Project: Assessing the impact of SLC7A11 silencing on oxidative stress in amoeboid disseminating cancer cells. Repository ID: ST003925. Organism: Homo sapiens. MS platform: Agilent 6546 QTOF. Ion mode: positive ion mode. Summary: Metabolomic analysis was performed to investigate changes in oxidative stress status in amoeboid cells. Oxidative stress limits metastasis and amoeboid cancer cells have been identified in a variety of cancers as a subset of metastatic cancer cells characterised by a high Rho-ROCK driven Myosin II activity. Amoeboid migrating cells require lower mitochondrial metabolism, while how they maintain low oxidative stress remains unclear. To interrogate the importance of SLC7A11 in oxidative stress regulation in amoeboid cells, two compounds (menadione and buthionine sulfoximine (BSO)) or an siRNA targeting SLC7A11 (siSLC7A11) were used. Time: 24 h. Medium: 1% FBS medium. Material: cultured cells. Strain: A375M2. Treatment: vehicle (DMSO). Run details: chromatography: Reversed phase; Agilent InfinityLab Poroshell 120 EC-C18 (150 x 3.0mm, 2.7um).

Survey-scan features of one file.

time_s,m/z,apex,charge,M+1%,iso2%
607,493.037,1.9e4,1,18,-
607,251.100,1.6e4,-,-,-
607,183.111,1.6e4,-,-,-
607,573.216,1.3e4,-,-,-
607,509.002,1.2e4,-,-,-
607,138.090,1.1e4,-,-,-
607,535.257,1.1e4,-,-,-
607,341.099,1.1e4,-,-,-
607,668.997,8.7e3,-,-,-
607,202.923,7.7e3,-,-,-
607,771.158,7.4e3,-,-,-
607,807.374,7.4e3,-,-,-
607,281.078,6.6e3,-,-,-
607,127.085,5.7e3,-,-,-
608,857.461,2.8e4,-,-,-
608,190.178,1.6e4,-,-,-
608,952.292,1.2e4,3,164,-
608,142.158,8.3e3,-,-,-
608,952.833,8.3e3,-,-,-
608,1074.450,6.4e3,-,-,-
608,1074.321,6.3e3,-,-,-
609,857.363,3.0e4,-,-,-
609,1071.454,1.7e4,-,-,-
609,714.639,1.6e4,-,-,-
609,439.122,1.3e4,-,-,-
609,1071.325,1.3e4,2,86,-
609,779.331,1.2e4,-,-,-
609,1224.514,8.3e3,-,-,-
609,1071.195,8.1e3,2,150,-
609,857.062,7.6e3,-,-,-
609,1071.952,7.2e3,-,-,-
609,859.863,6.7e3,-,-,-
609,830.492,6.6e3,-,-,-
609,781.600,6.1e3,-,-,-
609,954.855,5.9e3,3,136,-
609,1224.943,5.9e3,-,-,-
609,874.959,5.8e3,-,-,-
609,956.732,5.6e3,-,-,-
609,857.960,5.4e3,-,-,-
610,173.106,3.0e4,-,-,-
610,779.422,2.3e4,-,-,-
610,779.515,2.3e4,-,-,-
610,779.696,2.2e4,-,-,-
610,857.566,2.1e4,-,-,-
610,857.263,2.0e4,2,56,-
610,952.513,2.0e4,-,-,-
610,779.879,1.6e4,-,-,-
610,952.850,1.6e4,-,-,-
610,857.162,1.5e4,2,113,-
610,372.216,1.5e4,2,42,-
610,859.563,1.2e4,-,-,-
610,954.955,1.1e4,-,-,-
610,859.463,1.1e4,2,63,-
610,859.661,1.0e4,-,-,-
610,330.225,9.4e3,-,-,-
610,857.863,9.3e3,-,-,-
610,779.970,8.8e3,-,-,-
610,859.762,8.6e3,-,-,-
610,779.238,8.5e3,-,-,-
610,954.844,8.4e3,3,95,-
610,714.974,8.1e3,-,-,-
610,714.471,8.0e3,3,165,-
610,1224.364,7.7e3,-,-,-
610,1071.714,7.5e3,-,-,-
610,1224.656,7.5e3,-,-,-
610,406.277,7.1e3,-,-,-
610,1224.797,7.0e3,-,-,-
610,996.502,6.8e3,-,-,-
610,1224.229,6.7e3,-,-,-
610,996.602,6.7e3,-,-,-
610,1074.076,6.6e3,-,-,-
610,952.180,6.6e3,-,-,-
610,905.818,6.1e3,-,-,-
610,830.336,5.8e3,3,123,-
610,875.160,5.7e3,-,-,-
610,957.402,5.7e3,-,-,-
610,971.954,5.7e3,-,-,-
610,1106.888,5.6e3,-,-,-
610,1071.078,5.5e3,-,-,-
610,972.067,5.5e3,-,-,-
610,972.172,5.3e3,-,-,-
611,743.426,3.0e4,1,46,14
611,779.606,2.4e4,-,-,-
611,952.402,1.8e4,3,87,-
611,779.787,1.8e4,-,-,-
611,1071.577,1.4e4,-,-,-
611,714.723,1.3e4,-,-,-
611,714.557,1.2e4,3,108,-
611,766.775,9.0e3,-,-,-
611,781.420,8.6e3,-,-,-
611,830.505,8.5e3,-,-,-
611,830.423,7.9e3,-,-,-
611,781.686,7.6e3,-,-,-
611,1224.377,7.6e3,-,-,-
611,953.060,6.4e3,-,-,-
611,905.908,6.4e3,-,-,-
611,830.752,5.6e3,-,-,-
612,790.882,2.4e4,-,-,-
612,869.868,1.9e4,-,-,-
612,791.155,1.3e4,-,-,-
612,725.060,1.1e4,-,-,-
612,318.161,8.2e3,-,-,-
612,766.696,7.8e3,-,-,-
612,1087.578,7.1e3,-,-,-
612,781.696,6.0e3,-,-,-
612,968.734,5.6e3,3,118,-
613,791.065,2.3e4,-,-,-
613,790.973,1.7e4,-,-,-
613,790.791,1.7e4,-,-,-
613,195.111,1.4e4,-,-,-
613,966.298,1.2e4,3,104,-
613,869.764,1.2e4,2,88,-
613,1087.077,1.2e4,-,-,-
613,1086.960,1.1e4,-,-,-
613,840.925,9.8e3,-,-,-
613,725.229,9.3e3,-,-,-
613,390.156,9.2e3,-,-,-
613,1087.333,9.1e3,-,-,-
613,725.143,8.9e3,-,-,-
613,300.214,8.7e3,-,-,-
613,830.590,8.4e3,-,-,-
613,966.854,8.3e3,-,-,-
613,872.067,7.6e3,-,-,-
613,724.974,7.3e3,3,98,-
613,966.734,7.3e3,-,-,-
613,374.901,7.0e3,-,-,-
613,968.960,6.5e3,-,-,-
613,917.284,6.3e3,-,-,-
613,608.379,6.3e3,-,-,-
614,372.150,2.2e4,-,-,-
614,966.516,1.7e4,-,-,-
614,870.072,1.6e4,-,-,-
614,869.969,1.5e4,-,-,-
614,869.667,1.0e4,2,116,-
614,1087.206,9.8e3,-,-,-
614,790.698,9.5e3,-,-,-
614,312.152,9.5e3,-,-,-
614,966.745,9.0e3,-,-,-
614,776.319,8.8e3,-,-,-
614,840.838,8.8e3,3,82,-
614,1121.003,8.5e3,-,-,-
614,776.390,8.0e3,-,-,-
614,264.045,7.5e3,-,-,-
614,1087.456,7.0e3,-,-,-
614,1242.513,7.0e3,-,-,-
614,1087.217,6.8e3,-,-,-
614,791.338,6.6e3,-,-,-
614,872.171,6.6e3,-,-,-
614,792.877,6.4e3,-,-,-
614,1008.906,6.1e3,-,-,-
614,1242.237,5.9e3,-,-,-
614,720.868,5.9e3,-,-,-
614,917.366,5.7e3,-,-,-
614,870.369,5.7e3,-,-,-
614,966.186,5.3e3,-,-,-
615,112.111,3.0e4,-,-,-
615,183.147,2.3e4,-,-,-
615,158.116,2.2e4,-,-,-
615,551.234,1.9e4,1,32,-
615,966.408,1.5e4,-,-,-
615,110.974,1.3e4,-,-,-
615,334.134,1.0e4,-,-,-
615,917.551,1.0e4,-,-,-
615,114.054,8.8e3,-,-,-
615,341.098,8.6e3,-,-,-
615,917.465,8.4e3,-,-,-
615,281.133,8.3e3,-,-,-
615,791.246,8.1e3,-,-,-
615,917.186,7.6e3,-,-,-
615,776.548,7.0e3,-,-,-
615,870.278,6.7e3,-,-,-
615,295.109,6.2e3,-,-,-
615,684.966,6.1e3,-,-,-
615,776.464,5.8e3,-,-,-
615,1242.379,5.6e3,-,-,-
615,841.256,5.6e3,-,-,-
615,840.755,5.3e3,3,172,-
616,493.037,2.3e4,-,-,-
616,220.933,2.3e4,-,-,-
616,141.101,1.8e4,-,-,-
616,325.121,1.4e4,-,-,-
616,727.196,1.2e4,-,-,-
616,579.232,1.2e4,-,-,-
616,509.003,1.1e4,-,-,-
616,455.079,9.9e3,-,-,-
616,363.081,8.9e3,-,-,-
616,499.054,8.1e3,-,-,-
616,668.999,7.9e3,-,-,-
616,210.108,7.8e3,-,-,-
616,749.174,7.5e3,-,-,-
616,535.256,7.4e3,-,-,-
616,573.216,6.5e3,-,-,-
616,477.063,6.5e3,-,-,-
616,317.084,6.3e3,-,-,-
616,690.981,6.0e3,-,-,-
617,223.092,1.0e4,-,-,-
617,515.019,9.5e3,-,-,-
617,242.915,8.5e3,-,-,-
617,699.399,7.2e3,-,-,-
617,882.469,6.6e3,-,-,-
617,131.059,6.5e3,-,-,-
617,882.481,6.3e3,-,-,-
617,1009.004,6.2e3,-,-,-
617,267.117,6.1e3,-,-,-
618,226.054,8.9e3,-,-,-
618,802.341,7.0e3,-,-,-
618,785.936,6.0e3,-,-,-
618,980.415,5.4e3,-,-,-
619,428.825,1.9e4,-,-,-
619,456.823,1.0e4,-,-,-
620,102.924,2.9e4,-,-,-
620,116.940,2.4e4,-,-,-
620,130.085,1.9e4,-,-,-
620,158.079,1.8e4,-,-,-
620,412.858,1.8e4,-,-,-
620,298.867,1.7e4,-,-,-
620,180.928,1.5e4,-,-,-
620,269.110,1.4e4,-,-,-
620,434.841,1.1e4,-,-,-
620,258.879,1.0e4,-,-,-
620,140.949,1.0e4,-,-,-
620,282.890,8.8e3,-,-,-
620,450.806,8.3e3,-,-,-
620,136.930,7.7e3,-,-,-
620,566.841,7.4e3,-,-,-
620,372.867,7.1e3,-,-,-
620,304.884,7.0e3,-,-,-
620,102.942,5.7e3,-,-,-
620,604.787,5.3e3,-,-,-
621,242.031,1.2e4,-,-,-
621,340.175,1.1e4,-,-,-
621,371.989,7.6e3,-,-,-
621,491.295,7.5e3,-,-,-
621,1028.791,6.7e3,-,-,-
621,1028.691,6.0e3,-,-,-
621,854.147,5.9e3,-,-,-
622,1065.529,1.9e4,-,-,-
622,999.059,1.0e4,-,-,-
622,1065.672,1.0e4,-,-,-
622,999.244,9.9e3,-,-,-
622,1141.569,9.4e3,-,-,-
622,998.870,9.2e3,-,-,-
622,1065.399,8.8e3,3,153,-
622,453.339,8.5e3,-,-,-
622,1077.460,8.3e3,-,-,-
622,1065.930,8.2e3,-,-,-
622,239.965,8.0e3,-,-,-
622,940.289,7.0e3,-,-,-
622,940.412,6.6e3,-,-,-
622,1141.926,6.3e3,-,-,-
622,320.850,6.1e3,-,-,-
622,1229.384,5.5e3,-,-,-
623,1065.594,1.8e4,-,-,-
623,1065.659,1.5e4,-,-,-
623,1065.467,1.3e4,-,-,-
623,998.930,1.2e4,-,-,-
623,999.186,1.1e4,-,-,-
623,998.998,1.0e4,-,-,-
623,1141.781,9.7e3,-,-,-
623,1065.862,9.6e3,-,-,-
623,1141.850,9.3e3,-,-,-
623,1141.705,8.9e3,-,-,-
623,1238.989,8.4e3,-,-,-
623,1077.194,7.9e3,-,-,-
623,1017.935,7.8e3,-,-,-
623,1141.718,7.3e3,-,-,-
623,1065.995,7.3e3,-,-,-
623,1085.538,6.5e3,-,-,-
623,940.356,6.4e3,-,-,-
623,863.015,6.4e3,-,-,-
623,1229.534,6.4e3,-,-,-
623,854.294,6.1e3,-,-,-
623,940.462,6.0e3,-,-,-
623,1229.460,5.8e3,-,-,-
623,1154.129,5.8e3,-,-,-
623,1077.255,5.7e3,-,-,-
624,1073.800,2.1e4,3,101,-
624,1150.569,1.9e4,-,-,-
624,1006.998,1.7e4,-,-,-
624,1150.497,1.7e4,-,-,-
624,1007.062,1.6e4,-,-,-
624,1074.200,1.5e4,1,49,-
624,1006.811,1.5e4,-,-,-
624,1006.685,1.2e4,2,77,-
624,999.122,1.1e4,-,-,-
624,1150.930,1.0e4,-,-,-
624,1239.228,8.9e3,-,-,-
624,1141.494,8.9e3,-,-,-
624,947.708,8.9e3,-,-,-
624,1150.280,8.5e3,2,188,-
624,1162.992,8.2e3,-,-,-
624,1065.455,8.1e3,3,144,-
624,1006.625,8.0e3,2,150,-
624,1150.996,7.9e3,-,-,-
624,1073.593,7.8e3,-,-,-
624,1150.212,7.5e3,2,219,-
624,947.883,7.4e3,-,-,-
624,854.080,7.3e3,-,-,-
624,1153.853,6.8e3,-,-,-
624,1075.595,6.6e3,-,-,-
624,1077.332,6.5e3,-,-,-
624,1085.460,6.4e3,3,133,-
624,1238.762,6.3e3,-,-,-
624,999.312,6.3e3,-,-,-
624,1007.312,6.2e3,-,-,-
624,1075.531,5.9e3,-,-,-
624,1017.810,5.9e3,-,-,-
624,1014.504,5.6e3,-,-,-
624,1163.357,5.5e3,-,-,-
625,1073.930,2.7e4,-,-,-
625,1073.865,2.3e4,-,-,-
625,1150.641,2.2e4,-,-,-
625,1006.874,1.9e4,-,-,-
625,1006.936,1.8e4,-,-,-
625,1141.636,1.8e4,-,-,-
625,1150.353,1.5e4,2,98,-
625,1150.426,1.5e4,-,-,-
625,1073.732,1.4e4,3,146,-
625,1074.268,1.4e4,1,67,-
625,1073.665,1.3e4,3,228,-
625,570.820,1.3e4,-,-,-
625,1006.740,1.1e4,2,67,-
625,1163.203,1.0e4,-,-,-
625,1238.839,1.0e4,-,-,-
625,1014.814,9.2e3,-,-,-
625,1075.397,9.0e3,-,-,-
625,1239.151,8.9e3,-,-,-
625,1163.282,8.9e3,-,-,-
625,1065.606,8.4e3,-,-,-
625,1006.698,8.4e3,2,114,-
625,1085.926,8.3e3,-,-,-
625,1017.997,8.3e3,-,-,-
625,1152.141,8.2e3,-,-,-
625,1163.059,7.9e3,-,-,-
625,1067.125,7.9e3,-,-,-
625,1082.459,7.8e3,-,-,-
625,1239.068,7.6e3,-,-,-
625,1152.210,7.6e3,-,-,-
625,1152.069,7.5e3,-,-,-
625,1006.837,6.6e3,-,-,-
625,1163.342,6.6e3,-,-,-
625,1229.298,6.5e3,-,-,-
625,1238.919,6.3e3,-,-,-
625,1008.246,6.3e3,-,-,-
625,1152.353,6.1e3,-,-,-
625,1085.993,6.1e3,-,-,-
625,1175.772,5.7e3,-,-,-
625,1271.295,5.4e3,-,-,-
625,1153.490,5.3e3,-,-,-
626,392.145,2.0e4,-,-,-
626,1140.630,1.2e4,-,-,-
626,1082.131,1.1e4,-,-,-
626,295.112,9.4e3,-,-,-
626,1163.143,9.3e3,-,-,-
626,1085.524,8.8e3,3,104,-
626,947.825,8.8e3,-,-,-
626,947.646,8.2e3,-,-,-
626,1150.919,7.9e3,-,-,-
626,1093.933,7.7e3,-,-,-
626,1252.540,7.7e3,-,-,-
626,1082.001,7.0e3,3,168,-
626,1163.215,6.9e3,-,-,-
626,1160.993,6.7e3,-,-,-
626,1094.196,6.4e3,-,-,-
626,1238.776,6.3e3,-,-,-
626,1162.787,6.1e3,3,119,-
626,947.526,5.9e3,-,-,-
626,1073.605,5.8e3,-,-,-
626,955.072,5.7e3,-,-,-
626,1077.063,5.6e3,-,-,-
626,1248.459,5.4e3,-,-,-
627,701.386,2.9e4,1,33,-
627,567.359,2.6e4,1,38,-
627,1006.754,1.6e4,-,-,-
627,603.335,1.3e4,-,-,-
627,1085.663,1.2e4,-,-,-
627,1159.572,1.1e4,-,-,-
627,1075.333,1.0e4,-,-,-
627,1082.597,9.2e3,-,-,-
627,1014.562,7.9e3,-,-,-
627,1159.353,7.6e3,2,89,-
627,1065.413,7.6e3,-,-,-
627,1162.619,6.2e3,2,118,-
627,1017.873,6.2e3,-,-,-
627,929.396,5.8e3,-,-,-
627,1173.559,5.5e3,-,-,-
627,1014.437,5.4e3,-,-,-
628,362.188,2.5e4,-,-,-
628,1150.867,1.3e4,-,-,-
628,1082.537,1.3e4,-,-,-
628,439.226,1.2e4,-,-,-
628,1014.626,1.1e4,-,-,-
628,1159.496,9.6e3,-,-,-
628,1082.069,7.9e3,3,128,-
628,1007.079,7.4e3,-,-,-
628,1159.292,7.0e3,2,139,-
628,1239.309,6.7e3,-,-,-
628,1082.053,5.9e3,3,268,-
628,1162.564,5.9e3,2,116,-
629,1159.429,1.3e4,-,-,-
